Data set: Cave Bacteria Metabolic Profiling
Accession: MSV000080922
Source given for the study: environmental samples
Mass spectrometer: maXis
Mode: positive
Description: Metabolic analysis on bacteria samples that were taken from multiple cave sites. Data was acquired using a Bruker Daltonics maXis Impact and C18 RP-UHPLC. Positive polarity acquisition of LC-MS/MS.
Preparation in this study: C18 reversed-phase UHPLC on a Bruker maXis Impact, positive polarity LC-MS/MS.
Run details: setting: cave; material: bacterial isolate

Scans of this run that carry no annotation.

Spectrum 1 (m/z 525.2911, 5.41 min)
525.293 [999] 496.727 [82] 489.180 [80] 409.684 [83] 341.983 [76] 335.204 [109] 328.056 [73] 314.162 [80] 311.167 [87] 301.050 [80] 288.033 [91] 269.973 [84] 254.095 [77] 237.107 [76] 203.118 [87] 186.115 [117] 184.075 [110] 158.091 [73] 149.122 [75] 110.072 [149] 89.078 [106] 87.044 [153]

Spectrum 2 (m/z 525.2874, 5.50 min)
525.288 [999] 362.140 [111] 357.066 [100] 333.729 [94] 312.082 [87] 293.115 [102] 292.166 [96] 289.143 [86] 287.075 [90] 259.111 [107] 250.096 [87] 249.132 [87] 243.014 [103] 220.043 [98] 206.966 [90] 202.051 [100] 175.117 [87] 172.097 [133] 143.077 [86] 130.081 [91] 129.104 [130] 116.042 [95]

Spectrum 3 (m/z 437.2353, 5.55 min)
437.236 [999] 435.394 [100] 408.064 [106] 397.120 [165] 380.212 [118] 377.101 [106] 376.433 [98] 341.230 [105] 330.111 [105] 315.033 [95] 294.127 [108] 257.127 [103] 254.101 [126] 240.052 [93] 239.030 [98] 215.092 [95] 193.022 [106] 165.096 [99] 159.080 [103] 114.128 [125] 110.072 [102] 84.086 [105]

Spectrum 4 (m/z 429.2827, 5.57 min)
429.282 [999] 387.235 [166] 347.075 [35] 328.661 [35] 300.995 [38] 291.053 [36] 269.069 [40] 263.109 [36] 237.141 [48] 232.936 [39] 229.159 [42] 223.136 [35] 223.011 [42] 220.122 [39] 188.147 [59] 187.157 [38] 169.974 [39] 142.140 [36] 140.001 [36] 133.065 [63] 95.053 [41] 93.048 [35]

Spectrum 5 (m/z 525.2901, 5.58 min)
525.290 [999] 410.022 [99] 378.190 [80] 345.909 [91] 343.076 [82] 332.072 [92] 318.010 [80] 311.083 [85] 310.164 [99] 306.036 [88] 291.036 [82] 226.148 [102] 217.090 [80] 195.088 [97] 191.124 [83] 188.928 [85] 172.096 [135] 164.068 [93] 158.968 [82] 138.056 [80] 129.108 [111] 115.094 [81]

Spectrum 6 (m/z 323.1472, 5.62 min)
323.147 [999] 321.162 [79] 303.071 [83] 288.161 [91] 288.016 [83] 278.166 [91] 278.024 [105] 251.126 [274] 233.108 [143] 226.124 [94] 215.104 [130] 207.057 [85] 197.087 [100] 193.081 [98] 191.132 [105] 159.119 [98] 143.082 [126] 97.990 [104] 96.936 [101] 93.070 [81] 88.038 [84] 83.070 [93]

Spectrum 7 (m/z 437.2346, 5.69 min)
437.236 [999] 407.093 [141] 345.155 [135] 305.141 [137] 297.889 [141] 289.083 [177] 287.099 [139] 285.112 [159] 275.943 [141] 265.145 [143] 236.164 [153] 221.157 [137] 197.121 [155] 190.126 [133] 187.024 [135] 183.117 [271] 182.923 [137] 171.072 [155] 157.118 [137] 151.068 [145] 135.048 [135] 110.076 [147]

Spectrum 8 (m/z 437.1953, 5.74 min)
437.199 [999] 435.178 [180] 433.170 [175] 403.822 [175] 369.103 [197] 318.166 [175] 309.895 [170] 289.103 [207] 288.141 [170] 286.049 [180] 226.112 [183] 217.117 [280] 210.063 [175] 176.108 [186] 153.113 [188] 133.064 [191] 130.077 [258] 129.107 [221] 113.063 [237] 109.092 [285] 84.959 [186] 84.042 [194]

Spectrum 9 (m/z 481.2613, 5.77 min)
481.264 [999] 419.250 [71] 394.182 [71] 335.180 [77] 315.131 [69] 314.694 [71] 314.147 [76] 302.120 [100] 299.074 [79] 289.128 [71] 283.045 [69] 268.113 [73] 267.074 [71] 245.127 [98] 227.111 [72] 205.111 [69] 169.096 [68] 157.111 [91] 155.082 [71] 129.077 [68] 120.081 [75] 100.065 [112]

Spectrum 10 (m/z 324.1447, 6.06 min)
324.146 [158] 322.325 [112] 299.158 [139] 281.148 [176] 280.144 [775] 224.078 [102] 214.072 [146] 213.066 [612] 212.082 [186] 205.134 [98] 195.057 [225] 194.072 [106] 192.964 [112] 185.072 [999] 181.019 [132] 169.094 [103] 168.069 [154] 167.062 [430] 146.063 [99] 140.048 [121] 85.026 [98] 84.962 [105]

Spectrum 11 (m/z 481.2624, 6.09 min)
481.263 [999] 297.207 [66] 283.052 [83] 264.097 [79] 261.162 [67] 260.168 [66] 257.000 [69] 251.121 [106] 250.135 [68] 211.099 [86] 211.030 [65] 186.119 [105] 180.109 [68] 172.098 [123] 160.115 [64] 159.929 [70] 120.084 [115] 119.010 [78] 115.088 [69] 107.086 [79] 87.061 [92] 87.045 [70]

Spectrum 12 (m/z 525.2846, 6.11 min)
525.289 [999] 500.020 [72] 427.291 [82] 363.163 [67] 360.991 [65] 338.186 [65] 308.166 [66] 291.081 [75] 279.144 [79] 268.968 [66] 250.927 [67] 249.151 [70] 249.104 [127] 237.117 [68] 234.078 [70] 233.130 [66] 223.129 [78] 211.149 [82] 172.111 [70] 170.084 [65] 164.917 [70] 116.034 [69]
